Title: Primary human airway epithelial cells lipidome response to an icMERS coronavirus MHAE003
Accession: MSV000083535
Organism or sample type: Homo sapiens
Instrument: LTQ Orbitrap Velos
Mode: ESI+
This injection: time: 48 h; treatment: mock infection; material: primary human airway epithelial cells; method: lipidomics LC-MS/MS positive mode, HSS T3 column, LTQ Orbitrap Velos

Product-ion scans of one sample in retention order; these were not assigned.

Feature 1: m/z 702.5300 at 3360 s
mz,intensity
119.0970,2
133.8941,3
140.0188,2
149.8350,2
165.8616,2
170.0277,2
230.0073,2
245.1907,2
311.2576,67
312.2610,100
313.2642,49
339.2914,2
390.2773,8
391.2802,14
392.2821,7
414.3551,2
433.5270,2
576.6868,2

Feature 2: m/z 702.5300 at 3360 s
mz,intensity
362.7054,2
390.4384,52
391.4454,100
392.4633,63
393.3183,3
683.8722,11
684.8287,23

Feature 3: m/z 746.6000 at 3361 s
mz,intensity
184.0849,100
185.0776,19
186.1159,10
605.7034,2
687.6350,2

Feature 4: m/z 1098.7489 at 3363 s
mz,intensity
594.7664,20
612.7994,100
613.4791,4
774.8722,21
936.9000,40
1081.0585,3

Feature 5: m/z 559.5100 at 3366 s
mz,intensity
135.1134,6
163.1985,4
205.2623,4
233.2733,16
234.2501,3
306.6823,3
385.4389,2
427.7044,2
503.8084,3
505.7075,2
523.5955,9
540.8214,6
541.7296,100
542.6316,5

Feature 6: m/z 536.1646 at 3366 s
mz,intensity
149.0449,49
167.0554,19
221.0843,10
223.0635,10
225.0429,4
239.0949,7
281.0511,53
299.0616,100
326.9653,3
340.3212,9
341.0178,7
344.9764,25
355.0699,3
359.0285,17
415.0365,42

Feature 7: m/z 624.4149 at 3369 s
mz,intensity
221.0647,11
221.7833,6
267.2061,12
295.2760,39
296.2440,8
301.1606,17
322.3941,6
324.7711,6
338.4036,5
340.3790,10
358.2946,6
369.3775,26
381.6642,5
436.6766,11
442.9533,8
450.6873,8
466.6955,21
503.8505,8
517.6910,8
529.7034,9
535.6566,13
536.3776,17
540.5135,9
561.8441,11
563.7347,7
564.8154,20
567.0596,28
568.4479,73
588.9335,17
589.8120,20
594.6595,6
604.9092,8
606.1504,57
606.8975,100
607.6195,58
608.7334,13

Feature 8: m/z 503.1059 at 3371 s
mz,intensity
149.0448,100
167.0553,38
221.0842,20
225.0431,2
239.0946,11
281.0509,51
299.0615,93
326.9659,6
341.0178,11
344.9762,49
359.0284,24
399.0070,2
415.0362,43

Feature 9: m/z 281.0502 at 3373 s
mz,intensity
83.1045,7
85.1175,15
98.0413,7
105.1020,8
109.1322,40
123.1279,55
140.8407,44
149.1281,4
167.9114,60
192.2475,11
205.2216,71
207.2214,100
234.0307,16
265.1531,52
265.9873,17

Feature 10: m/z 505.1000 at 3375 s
mz,intensity
123.1166,5
124.9991,9
139.0297,4
149.0448,100
150.0421,8
151.0418,35
163.0154,20
167.0553,29
169.0505,9
181.0257,8
184.0737,8
220.9977,4
221.0842,13
223.0800,7
239.0946,7
281.0506,25
282.0500,11
283.0481,30
285.7018,5
299.0613,50
300.0623,22
301.0586,51
343.0175,8
344.9755,22
345.9745,15
346.9736,47
359.0277,7
361.0259,21
367.7930,4
415.0330,6
416.0431,5
417.0358,28
445.2722,38
446.2761,12
449.3496,7
459.4476,5

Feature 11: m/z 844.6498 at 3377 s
mz,intensity
184.1469,18
590.1511,3
657.9658,15
658.8179,17
659.8354,100
784.9460,4
785.9785,3
786.9388,17
826.9292,18

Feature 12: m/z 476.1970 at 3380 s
mz,intensity
95.0855,3
109.1013,4
111.1176,2
123.1172,4
125.0256,2
149.0447,98
157.8429,2
167.0555,27
191.1426,3
207.0299,3
209.0109,4
221.0841,100
225.0428,94
225.7634,2
227.0221,5
239.0946,68
281.0503,31
285.0089,6
295.1028,60
299.0614,74
313.1143,9
325.1076,2
355.0695,12
369.1210,31

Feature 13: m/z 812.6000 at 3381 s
mz,intensity
184.1441,100
185.1632,23
208.0200,11
605.7955,6
627.8595,6
629.9111,6
645.8759,2
714.7797,6
716.2528,3
725.7759,9
752.8085,4
753.7484,6
754.6296,2
795.8036,4

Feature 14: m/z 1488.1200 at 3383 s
mz,intensity
308.2291,24
503.1190,6
603.6884,4
701.0751,3
702.8333,5
718.8604,19
744.8463,5
756.8990,10
761.9297,4
770.9650,10
786.8496,38
787.8778,50
788.9339,44
790.3409,5
802.8994,4
804.9264,5
848.7937,5
884.9004,100
885.9094,49
910.9611,76
911.8864,41
912.6554,3
953.9646,2
1001.0137,4
1426.4265,4
1428.2534,4

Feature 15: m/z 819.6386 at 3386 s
mz,intensity
184.1679,100
184.8727,14
637.9707,5
690.6401,2
802.9803,32

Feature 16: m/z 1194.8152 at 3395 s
mz,intensity
563.4372,27
619.5178,29
675.5822,50
727.4078,3
728.7981,14
729.5238,71
731.6666,68
732.6539,3
783.8921,3
784.9232,31
785.5857,85
786.3275,6
787.6971,15
839.7280,3
840.9100,40
841.6652,100
843.8107,17
896.1761,3
897.5503,56
898.2722,3
898.9048,2
899.8457,14
952.3030,3
953.6758,23

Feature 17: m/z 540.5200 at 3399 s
mz,intensity
239.2574,2
284.3136,3
494.7896,3
504.7523,3
507.3652,6
520.8232,2
521.9401,13
522.7498,100
523.4064,23
524.3032,2

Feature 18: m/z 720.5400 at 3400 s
mz,intensity
124.9998,3
184.0732,100
185.0769,12
186.0773,3
579.5251,13

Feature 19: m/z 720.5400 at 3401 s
mz,intensity
184.1291,32
185.0396,7
577.7574,13
578.7294,100
579.7293,61

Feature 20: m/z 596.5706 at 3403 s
mz,intensity
123.1527,8
154.0649,4
161.1953,3
254.2862,3
272.2490,21
288.3121,5
298.8467,5
299.6919,4
312.6652,5
326.3076,4
352.6573,3
409.7492,6
440.6929,4
478.7282,5
495.8276,3
496.6008,4
498.6644,3
504.8099,3
520.7421,26
523.3692,4
534.7827,4
538.6135,75
540.4638,22
546.8283,4
548.6999,9
551.7886,5
559.2117,3
560.8671,5
561.7975,15
562.8744,3
564.6295,9
566.8029,4
568.3109,3
577.8990,15
578.7560,100
579.8261,20

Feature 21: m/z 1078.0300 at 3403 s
mz,intensity
317.2030,14
393.4696,11
473.3198,7
491.8521,14
503.3599,13
517.5302,13
538.9213,18
570.6643,16
574.7859,100
576.0631,7
586.4984,6
592.7008,44
593.4493,7
625.9532,7
626.7472,16
687.6050,22
696.9593,7
737.2023,10
740.5275,27
754.9006,18
768.7847,25
794.9590,11
798.2435,17
864.0763,7
868.0902,6
897.5310,13
912.3035,6
917.0947,34
937.3668,20
939.0486,14
973.4868,24
1004.4951,21
1016.0919,15
1045.4932,7
1046.3156,15
1059.8859,21

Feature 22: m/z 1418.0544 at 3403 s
mz,intensity
365.4529,4
391.4706,2
460.5320,2
559.8589,4
577.7301,100
578.8033,86
579.9238,3
700.8115,27
701.8458,39
717.2888,3
718.7524,63
719.8313,76
720.6647,2
940.7775,8
942.0927,18
968.1249,4

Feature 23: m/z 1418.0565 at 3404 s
mz,intensity
337.4106,5
390.3815,2
559.6887,3
577.6906,100
578.4750,3
682.7319,2
700.7115,46
718.8066,67
719.6447,2
941.0071,16
967.1837,2

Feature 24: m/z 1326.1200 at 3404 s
mz,intensity
538.8585,3
539.8206,2
540.7266,2
760.8921,4
770.8523,2
786.7885,100
787.9155,34
788.7786,18

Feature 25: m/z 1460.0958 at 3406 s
mz,intensity
577.6774,100
578.6420,3
601.6768,85
717.6967,3
718.7239,53
719.4802,3
740.7208,6
741.8176,17
742.7740,86
743.9275,3
760.8545,7
786.8705,6
788.0065,3

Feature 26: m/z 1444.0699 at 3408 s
mz,intensity
337.4192,6
364.3845,3
390.4057,21
577.7238,100
578.7220,8
579.7341,4
585.7921,7
708.8177,4
718.7366,63
719.6481,6
724.8464,4
725.8374,14
726.7931,56
786.8820,3
787.8853,4
943.1423,3
967.1338,17
1303.4003,2

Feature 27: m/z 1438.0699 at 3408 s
mz,intensity
577.6864,59
578.6841,100
579.7554,45
718.7189,34
719.7336,58
720.7566,35

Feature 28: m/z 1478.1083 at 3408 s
mz,intensity
611.6930,15
692.5491,6
706.9521,2
718.8939,14
728.1023,3
733.0769,4
733.8141,4
744.9333,2
750.8619,7
752.1566,2
752.9453,13
760.8226,100
761.5544,3
762.1846,2
774.9347,3
786.9310,4
787.9581,4
944.0475,2
1461.8186,2

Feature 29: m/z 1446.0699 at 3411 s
mz,intensity
390.4306,22
577.7198,61
578.7196,100
579.7434,42
586.7691,3
587.8628,3
604.8756,3
709.9557,3
718.7598,33
719.8007,39
720.8282,31
726.2034,8
726.9476,51
727.7882,58
728.8099,41
744.8167,2
745.8869,3
967.1517,8
968.0869,12
969.2003,19
1327.1964,3

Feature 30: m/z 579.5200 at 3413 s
mz,intensity
121.1321,25
135.1630,66
149.1318,39
150.1900,20
151.1992,37
267.2932,61
504.7076,100
505.7286,35
522.6754,26
560.8356,40
561.7916,23
